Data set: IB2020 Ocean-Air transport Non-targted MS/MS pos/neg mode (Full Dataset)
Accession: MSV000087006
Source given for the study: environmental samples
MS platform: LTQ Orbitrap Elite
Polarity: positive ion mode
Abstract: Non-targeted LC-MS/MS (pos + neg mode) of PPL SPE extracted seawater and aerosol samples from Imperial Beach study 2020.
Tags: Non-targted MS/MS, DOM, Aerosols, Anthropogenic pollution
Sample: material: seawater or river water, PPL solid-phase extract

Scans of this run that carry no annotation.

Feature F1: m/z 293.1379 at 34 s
mz[206.9204]=7
mz[216.9492]=36
mz[218.9817]=5
mz[224.9310]=37
mz[234.9598]=85
mz[242.9479]=12
mz[248.9331]=19
mz[266.9438]=100
mz[284.9537]=10
mz[293.1343]=8

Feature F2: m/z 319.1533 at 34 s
mz[80.9471]=68
mz[82.9441]=38
mz[90.9758]=100
mz[204.9556]=26
mz[250.9369]=31
mz[258.9256]=33
mz[258.9616]=80
mz[260.9599]=46
mz[274.9392]=54
mz[316.9164]=64

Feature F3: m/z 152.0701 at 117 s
mz[91.0536]=2
mz[110.0592]=18
mz[124.0750]=2
mz[134.0599]=1
mz[152.0706]=100

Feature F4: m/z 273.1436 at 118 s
mz[70.0645]=69
mz[144.0646]=11
mz[176.0907]=100
mz[213.1220]=6
mz[231.1324]=6
mz[241.1160]=4
mz[273.1445]=53

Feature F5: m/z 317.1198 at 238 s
mz[317.1195]=100
mz[317.1526]=12

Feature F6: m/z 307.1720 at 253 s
mz[185.1354]=100
mz[186.1387]=9
mz[307.1715]=79

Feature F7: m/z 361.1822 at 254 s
mz[361.1464]=100
mz[361.1816]=57

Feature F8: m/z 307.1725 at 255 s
mz[185.1355]=100
mz[186.1388]=8
mz[307.1715]=84

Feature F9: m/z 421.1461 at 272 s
mz[218.9734]=1
mz[304.1041]=1
mz[347.1571]=1
mz[380.1328]=1
mz[385.3215]=1
mz[389.1672]=2
mz[403.1433]=1
mz[403.1867]=1
mz[405.1418]=1
mz[421.1459]=100

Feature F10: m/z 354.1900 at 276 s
mz[88.0385]=24
mz[95.0845]=12
mz[155.1055]=10
mz[262.1414]=22
mz[294.1295]=12
mz[294.1678]=32
mz[308.1840]=100
mz[310.2347]=10
mz[322.1265]=21
mz[322.1620]=19

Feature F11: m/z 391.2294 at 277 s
mz[219.1124]=1
mz[271.2082]=1
mz[331.1615]=1
mz[345.1365]=1
mz[359.1214]=2
mz[359.1562]=2
mz[373.1295]=1
mz[373.1798]=1
mz[373.2143]=1
mz[391.2249]=100

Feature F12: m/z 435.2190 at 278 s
mz[219.1096]=1
mz[248.1021]=1
mz[361.1339]=2
mz[375.1495]=1
mz[391.1785]=1
mz[403.1413]=1
mz[403.1870]=2
mz[417.1514]=1
mz[417.1992]=1
mz[435.2133]=100
